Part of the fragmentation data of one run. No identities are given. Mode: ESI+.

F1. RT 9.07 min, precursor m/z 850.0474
850.053 : 19 | 848.145 : 9 | 845.804 : 9 | 809.001 : 14 | 807.999 : 100 |
807.866 : 8 | 788.725 : 10 | 701.143 : 7 | 675.977 : 10 | 615.173 : 7 |
546.327 : 9 | 475.791 : 8 | 410.929 : 7 | 395.908 : 7 | 333.163 : 7 |
332.016 : 8 | 324.929 : 7 | 303.031 : 7 | 300.931 : 7 | 299.926 : 14 |
242.906 : 7 | 228.912 : 14 | 227.923 : 11 | 226.921 : 7 | 203.974 : 7 |
167.939 : 15 | 131.005 : 8 | 86.100 : 7

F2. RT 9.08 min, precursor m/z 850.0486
808.985 : 41 | 808.002 : 100 | 755.271 : 8 | 675.980 : 7 | 640.202 : 7 |
589.732 : 6 | 563.974 : 7 | 548.003 : 7 | 546.359 : 7 | 543.953 : 8 |
525.904 : 8 | 427.958 : 9 | 400.745 : 6 | 346.867 : 7 | 303.005 : 6 |
291.941 : 6 | 277.952 : 7 | 277.102 : 7 | 245.947 : 6 | 238.041 : 6 |
234.934 : 7 | 228.908 : 6 | 210.114 : 10 | 185.949 : 11 | 184.075 : 10 |
175.989 : 7 | 144.010 : 8 | 111.977 : 9

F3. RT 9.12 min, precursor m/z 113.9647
113.965 : 100 | 104.064 : 3 | 102.010 : 6 | 101.004 : 6 | 100.941 : 4 |
100.011 : 11 | 99.005 : 6 | 97.968 : 5 | 95.086 : 7 | 91.999 : 8 |
91.897 : 10 | 91.004 : 12 | 90.949 : 31 | 89.902 : 3 | 87.070 : 7 |
85.941 : 6 | 82.994 : 13 | 81.994 : 12

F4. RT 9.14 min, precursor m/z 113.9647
113.964 : 57 | 101.004 : 31 | 100.945 : 26 | 92.045 : 4 | 92.001 : 64 |
91.002 : 100 | 90.950 : 9 | 90.935 : 15 | 90.001 : 17 | 82.982 : 13 |
81.997 : 51

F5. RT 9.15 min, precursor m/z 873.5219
873.518 : 100 | 870.575 : 11 | 869.539 : 11 | 794.216 : 5 | 729.140 : 7 |
710.152 : 6 | 665.640 : 8 | 645.756 : 6 | 644.707 : 5 | 639.310 : 10 |
618.535 : 5 | 615.202 : 5 | 599.293 : 5 | 546.364 : 4 | 545.081 : 4 |
507.286 : 5 | 497.432 : 6 | 441.260 : 6 | 417.198 : 5 | 388.000 : 5 |
264.821 : 4 | 257.954 : 8 | 230.821 : 4 | 199.055 : 6 | 183.061 : 5 |
170.056 : 4 | 157.023 : 4 | 104.107 : 14

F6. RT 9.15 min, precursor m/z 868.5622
868.563 : 100 | 812.144 : 14 | 764.982 : 13 | 674.205 : 12 | 623.302 : 22 |
622.360 : 13 | 611.637 : 13 | 510.771 : 15 | 498.391 : 15 | 409.913 : 13 |
386.736 : 13 | 358.751 : 15 | 331.137 : 15 | 314.920 : 15 | 271.151 : 14 |
269.100 : 12 | 266.118 : 16 | 255.957 : 12 | 235.122 : 14 | 233.197 : 22 |
226.876 : 17 | 205.109 : 13 | 184.076 : 16 | 180.956 : 16 | 164.010 : 13 |
159.119 : 16 | 147.080 : 24 | 119.076 : 18

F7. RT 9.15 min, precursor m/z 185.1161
185.113 : 100 | 182.028 : 26 | 181.951 : 13 | 170.943 : 12 | 168.976 : 19 |
166.017 : 11 | 165.986 : 24 | 163.941 : 34 | 161.971 : 14 | 157.976 : 5 |
155.975 : 12 | 153.955 : 19 | 143.997 : 10 | 143.921 : 12 | 142.917 : 17 |
137.966 : 14 | 136.953 : 14 | 120.089 : 15 | 116.953 : 19 | 107.027 : 12 |
99.971 : 16 | 97.971 : 15 | 97.101 : 14 | 84.961 : 19 | 75.026 : 15

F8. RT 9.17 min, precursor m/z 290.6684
274.012 : 55 | 273.017 : 43 | 272.781 : 58 | 257.007 : 81 | 256.009 : 42 |
252.954 : 54 | 248.068 : 38 | 243.079 : 48 | 237.987 : 40 | 226.937 : 69 |
219.929 : 54 | 206.929 : 40 | 205.105 : 65 | 196.933 : 69 | 195.940 : 40 |
195.150 : 64 | 184.074 : 38 | 172.916 : 37 | 162.948 : 57 | 153.093 : 48 |
150.969 : 42 | 112.994 : 46 | 101.063 : 87 | 95.087 : 100 | 91.056 : 49 |
86.095 : 42 | 85.104 : 43 | 83.086 : 45

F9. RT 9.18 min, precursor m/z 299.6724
299.675 : 100 | 295.068 : 8 | 291.171 : 38 | 290.840 : 12 | 288.339 : 8 |
284.815 : 7 | 280.805 : 12 | 245.110 : 6 | 240.102 : 16 | 240.036 : 7 |
228.980 : 11 | 210.974 : 16 | 198.971 : 11 | 190.962 : 7 | 185.080 : 12 |
184.075 : 59 | 181.029 : 7 | 178.971 : 9 | 162.946 : 13 | 158.041 : 14 |
136.932 : 29 | 130.028 : 8 | 125.001 : 6 | 118.921 : 38 | 112.992 : 42 |
104.106 : 19 | 101.060 : 7 | 86.096 : 9

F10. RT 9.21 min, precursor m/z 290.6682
287.150 : 20 | 282.183 : 19 | 269.991 : 24 | 268.971 : 33 | 259.147 : 21 |
256.000 : 100 | 241.125 : 23 | 240.100 : 39 | 237.995 : 28 | 214.934 : 16 |
203.177 : 18 | 201.155 : 19 | 196.940 : 22 | 195.064 : 21 | 184.074 : 52 |
177.098 : 29 | 173.051 : 27 | 171.009 : 16 | 166.981 : 19 | 166.026 : 24 |
153.005 : 17 | 144.095 : 30 | 134.064 : 24 | 113.132 : 16 | 109.102 : 16 |
104.106 : 28 | 97.104 : 17 | 95.072 : 17

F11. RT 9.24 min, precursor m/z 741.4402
741.440 : 100 | 738.500 : 2 | 737.482 : 2 | 627.004 : 2 | 614.492 : 2 |
609.303 : 2 | 571.138 : 2 | 562.321 : 2 | 548.374 : 2 | 546.356 : 3 |
543.840 : 2 | 507.375 : 2 | 505.740 : 2 | 491.244 : 2 | 395.225 : 2 |
353.191 : 3 | 331.171 : 2 | 331.141 : 2 | 273.163 : 2 | 270.968 : 2 |
262.085 : 2 | 257.136 : 4 | 227.092 : 2 | 212.939 : 2 | 204.910 : 2 |
187.074 : 2 | 184.074 : 2 | 104.110 : 3

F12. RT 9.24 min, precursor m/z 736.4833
736.481 : 100 | 734.571 : 24 | 680.248 : 6 | 588.276 : 5 | 563.342 : 6 |
549.179 : 6 | 546.311 : 7 | 524.146 : 6 | 491.271 : 6 | 486.018 : 6 |
477.251 : 6 | 475.294 : 5 | 400.214 : 5 | 357.944 : 6 | 353.263 : 6 |
282.164 : 5 | 272.854 : 6 | 250.972 : 7 | 250.128 : 5 | 233.183 : 5 |
202.109 : 5 | 184.076 : 17 | 178.924 : 5 | 165.092 : 6 | 123.043 : 6 |
121.063 : 17 | 104.106 : 10 | 90.063 : 8

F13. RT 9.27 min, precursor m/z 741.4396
741.439 : 100 | 738.528 : 4 | 738.484 : 4 | 737.498 : 6 | 704.289 : 4 |
703.172 : 4 | 650.431 : 4 | 581.162 : 5 | 568.494 : 4 | 554.238 : 4 |
546.333 : 5 | 544.201 : 4 | 491.959 : 4 | 403.205 : 7 | 399.938 : 4 |
369.194 : 4 | 346.939 : 6 | 320.246 : 4 | 277.228 : 4 | 275.157 : 5 |
271.118 : 5 | 184.108 : 5 | 184.077 : 7 | 150.975 : 4 | 133.083 : 5 |
111.117 : 4 | 105.114 : 4 | 89.064 : 6

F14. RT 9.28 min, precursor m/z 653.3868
653.387 : 100 | 651.040 : 1 | 650.442 : 5 | 649.447 : 1 | 627.067 : 1 |
618.254 : 1 | 607.410 : 1 | 607.370 : 2 | 563.763 : 1 | 563.444 : 1 |
541.981 : 1 | 522.131 : 1 | 503.264 : 1 | 481.888 : 2 | 472.552 : 1 |
420.187 : 2 | 419.173 : 1 | 414.751 : 1 | 403.184 : 2 | 374.194 : 1 |
369.191 : 1 | 285.119 : 1 | 279.090 : 1 | 184.111 : 1 | 184.073 : 4 |
157.020 : 1 | 155.032 : 1 | 141.052 : 1

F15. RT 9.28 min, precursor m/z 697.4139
697.411 : 100 | 652.416 : 2 | 575.006 : 2 | 544.738 : 2 | 474.802 : 3 |
448.237 : 3 | 442.047 : 3 | 362.942 : 3 | 360.047 : 2 | 353.156 : 2 |
327.212 : 2 | 322.945 : 2 | 315.183 : 2 | 301.872 : 3 | 300.208 : 2 |
296.848 : 3 | 292.092 : 2 | 287.116 : 2 | 279.950 : 3 | 252.009 : 3 |
243.076 : 3 | 218.018 : 4 | 202.042 : 2 | 184.075 : 6 | 179.036 : 3 |
155.066 : 2 | 125.056 : 2 | 111.048 : 3

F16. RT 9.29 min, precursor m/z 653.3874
653.385 : 100 | 651.439 : 1 | 650.430 : 3 | 649.444 : 2 | 628.041 : 2 |
608.389 : 1 | 607.395 : 1 | 470.968 : 1 | 452.365 : 1 | 408.297 : 1 |
404.197 : 1 | 391.011 : 1 | 367.435 : 1 | 287.118 : 1 | 250.990 : 1 |
243.091 : 1 | 220.172 : 1 | 213.074 : 1 | 203.017 : 2 | 197.992 : 1 |
160.120 : 1 | 155.100 : 1 | 155.031 : 1 | 149.015 : 1 | 138.057 : 1 |
97.068 : 2 | 87.044 : 1 | 83.090 : 1

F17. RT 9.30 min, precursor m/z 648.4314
648.432 : 100 | 579.290 : 3 | 519.320 : 3 | 482.932 : 4 | 449.355 : 3 |
361.971 : 3 | 354.717 : 3 | 280.108 : 5 | 277.218 : 10 | 271.129 : 4 |
264.864 : 3 | 234.190 : 8 | 233.190 : 17 | 227.127 : 4 | 217.134 : 5 |
209.120 : 4 | 184.074 : 11 | 180.954 : 4 | 165.092 : 7 | 154.980 : 5 |
149.095 : 3 | 147.084 : 6 | 137.059 : 3 | 133.086 : 3 | 121.099 : 7 |
121.066 : 4 | 89.057 : 4 | 87.046 : 4

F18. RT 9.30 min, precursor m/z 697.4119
697.408 : 100 | 682.733 : 10 | 638.375 : 7 | 625.309 : 7 | 554.842 : 8 |
553.349 : 7 | 550.514 : 10 | 539.091 : 10 | 534.911 : 8 | 485.561 : 9 |
463.219 : 12 | 429.841 : 7 | 414.068 : 7 | 403.185 : 7 | 363.213 : 8 |
353.004 : 7 | 350.751 : 7 | 324.024 : 10 | 277.009 : 10 | 264.244 : 7 |
241.853 : 11 | 205.042 : 9 | 183.065 : 7 | 167.023 : 8 | 155.034 : 7 |
133.087 : 7 | 123.043 : 10 | 87.048 : 8

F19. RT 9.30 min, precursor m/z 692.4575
692.455 : 100 | 690.375 : 11 | 614.654 : 11 | 602.052 : 11 | 600.292 : 12 |
598.243 : 16 | 573.370 : 11 | 547.344 : 11 | 526.883 : 11 | 478.205 : 12 |
470.189 : 11 | 402.159 : 11 | 377.659 : 12 | 369.992 : 13 | 337.181 : 15 |
337.107 : 12 | 333.198 : 13 | 278.906 : 11 | 277.217 : 20 | 272.898 : 10 |
265.930 : 13 | 257.220 : 10 | 233.191 : 38 | 203.009 : 21 | 184.076 : 29 |
183.061 : 12 | 177.111 : 13 | 104.108 : 27

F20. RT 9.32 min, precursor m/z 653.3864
653.388 : 100 | 582.295 : 2 | 560.930 : 2 | 537.011 : 3 | 496.255 : 3 |
477.214 : 3 | 457.134 : 3 | 423.336 : 3 | 411.229 : 2 | 403.130 : 3 |
393.394 : 2 | 363.197 : 3 | 359.094 : 3 | 354.183 : 3 | 317.185 : 5 |
315.147 : 3 | 271.149 : 2 | 227.084 : 3 | 218.950 : 3 | 217.173 : 2 |
200.063 : 3 | 184.070 : 6 | 176.973 : 3 | 165.088 : 2 | 147.103 : 2 |
140.930 : 2 | 124.081 : 3 | 87.044 : 3

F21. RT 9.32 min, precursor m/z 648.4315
648.437 : 100 | 620.990 : 16 | 613.207 : 8 | 603.415 : 14 | 602.550 : 9 |
580.839 : 9 | 561.788 : 8 | 390.662 : 9 | 359.260 : 8 | 356.844 : 8 |
347.956 : 8 | 299.183 : 7 | 295.133 : 10 | 285.130 : 8 | 277.214 : 13 |
196.965 : 10 | 193.085 : 8 | 184.074 : 13 | 167.106 : 15 | 161.082 : 11 |
160.122 : 7 | 140.085 : 9 | 133.972 : 8 | 121.066 : 8 | 113.133 : 15 |
104.107 : 7 | 89.061 : 8 | 87.048 : 10

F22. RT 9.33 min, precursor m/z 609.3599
609.360 : 100 | 606.408 : 4 | 593.009 : 2 | 574.225 : 2 | 573.267 : 2 |
559.520 : 2 | 550.298 : 3 | 538.593 : 2 | 442.363 : 2 | 423.701 : 2 |
423.132 : 2 | 399.272 : 2 | 393.298 : 2 | 313.207 : 2 | 310.846 : 2 |
304.957 : 2 | 271.115 : 4 | 243.992 : 2 | 227.130 : 2 | 223.127 : 2 |
215.025 : 2 | 207.028 : 2 | 199.066 : 2 | 195.102 : 2 | 170.069 : 2 |
139.040 : 2 | 123.042 : 2 | 99.043 : 2

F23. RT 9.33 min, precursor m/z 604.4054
604.404 : 100 | 559.378 : 4 | 546.344 : 8 | 513.012 : 4 | 500.838 : 4 |
494.293 : 5 | 480.077 : 4 | 447.253 : 9 | 367.266 : 6 | 340.211 : 4 |
303.676 : 4 | 287.111 : 4 | 277.213 : 6 | 276.232 : 4 | 256.945 : 5 |
233.189 : 13 | 230.897 : 4 | 213.152 : 7 | 209.116 : 6 | 207.100 : 12 |
177.127 : 5 | 176.979 : 5 | 170.056 : 5 | 133.083 : 7 | 121.067 : 12 |
104.107 : 8 | 101.869 : 5 | 95.085 : 5

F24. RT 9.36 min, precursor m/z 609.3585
609.359 : 100 | 607.327 : 6 | 606.391 : 5 | 588.043 : 5 | 554.690 : 5 |
536.600 : 6 | 527.812 : 4 | 501.255 : 4 | 468.405 : 4 | 417.346 : 4 |
408.863 : 4 | 385.997 : 5 | 377.673 : 4 | 352.155 : 7 | 333.128 : 6 |
304.180 : 6 | 281.177 : 4 | 279.208 : 5 | 271.116 : 5 | 268.848 : 5 |
268.775 : 5 | 267.119 : 5 | 190.134 : 5 | 169.086 : 5 | 169.051 : 6 |
137.063 : 4 | 104.111 : 5 | 99.037 : 4

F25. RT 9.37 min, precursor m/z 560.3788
560.383 : 100 | 533.523 : 7 | 525.291 : 7 | 518.517 : 8 | 516.491 : 8 |
515.362 : 8 | 495.164 : 8 | 486.977 : 6 | 482.049 : 6 | 478.334 : 8 |
458.812 : 7 | 453.153 : 7 | 452.196 : 6 | 403.234 : 12 | 403.210 : 7 |
321.242 : 7 | 277.222 : 6 | 231.103 : 6 | 227.143 : 6 | 226.979 : 6 |
223.927 : 6 | 211.908 : 6 | 201.023 : 6 | 165.094 : 12 | 155.042 : 6 |
153.066 : 13 | 143.107 : 7 | 122.978 : 7

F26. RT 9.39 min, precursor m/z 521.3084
521.309 : 100 | 506.358 : 2 | 409.190 : 2 | 341.309 : 2 | 271.158 : 2 |
184.075 : 38 | 124.999 : 2 | 104.109 : 15 | 86.098 : 2

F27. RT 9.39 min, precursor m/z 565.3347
565.333 : 100 | 563.326 : 4 | 562.382 : 5 | 540.483 : 4 | 536.930 : 6 |
510.942 : 5 | 478.330 : 7 | 476.235 : 4 | 467.043 : 4 | 453.194 : 4 |
417.956 : 6 | 343.187 : 4 | 339.140 : 4 | 337.219 : 5 | 325.140 : 4 |
317.169 : 6 | 315.145 : 4 | 282.990 : 4 | 269.027 : 4 | 241.934 : 5 |
227.087 : 7 | 218.885 : 4 | 213.107 : 4 | 184.075 : 11 | 183.091 : 4 |
179.066 : 4 | 160.984 : 5 | 153.044 : 5

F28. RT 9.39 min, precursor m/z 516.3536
516.357 : 100 | 490.810 : 9 | 481.251 : 13 | 475.026 : 9 | 474.012 : 9 |
472.330 : 11 | 471.330 : 19 | 409.949 : 10 | 385.206 : 10 | 385.125 : 10 |
360.211 : 16 | 359.206 : 52 | 354.945 : 9 | 295.009 : 11 | 277.209 : 13 |
232.970 : 10 | 224.929 : 9 | 211.131 : 12 | 209.117 : 13 | 184.931 : 10 |
177.029 : 10 | 155.004 : 12 | 143.003 : 11 | 131.002 : 13 | 119.051 : 10 |
104.107 : 18 | 93.068 : 9 | 89.061 : 18

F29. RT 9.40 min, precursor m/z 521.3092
521.307 : 100 | 519.321 : 3 | 518.329 : 2 | 508.008 : 2 | 507.380 : 2 |
506.360 : 4 | 341.306 : 2 | 205.000 : 2 | 185.080 : 4 | 184.075 : 50 |
166.062 : 5 | 125.001 : 8 | 104.108 : 15 | 86.099 : 2

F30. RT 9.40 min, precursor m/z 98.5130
96.052 : 6 | 96.010 : 93 | 88.004 : 16 | 87.005 : 100 | 82.066 : 13 |
77.999 : 38

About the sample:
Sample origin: Mus musculus
Instrument: maXis 4G
Study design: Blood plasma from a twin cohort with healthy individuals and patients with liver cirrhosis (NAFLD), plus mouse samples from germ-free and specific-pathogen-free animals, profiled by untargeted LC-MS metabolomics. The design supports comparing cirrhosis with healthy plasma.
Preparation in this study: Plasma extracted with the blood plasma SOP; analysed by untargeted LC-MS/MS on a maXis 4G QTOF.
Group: germ-free mouse
Dataset: Nobel twin study blood plasma
Tags: blood, serum, twins, NAFLD, Cirrhosis
MassIVE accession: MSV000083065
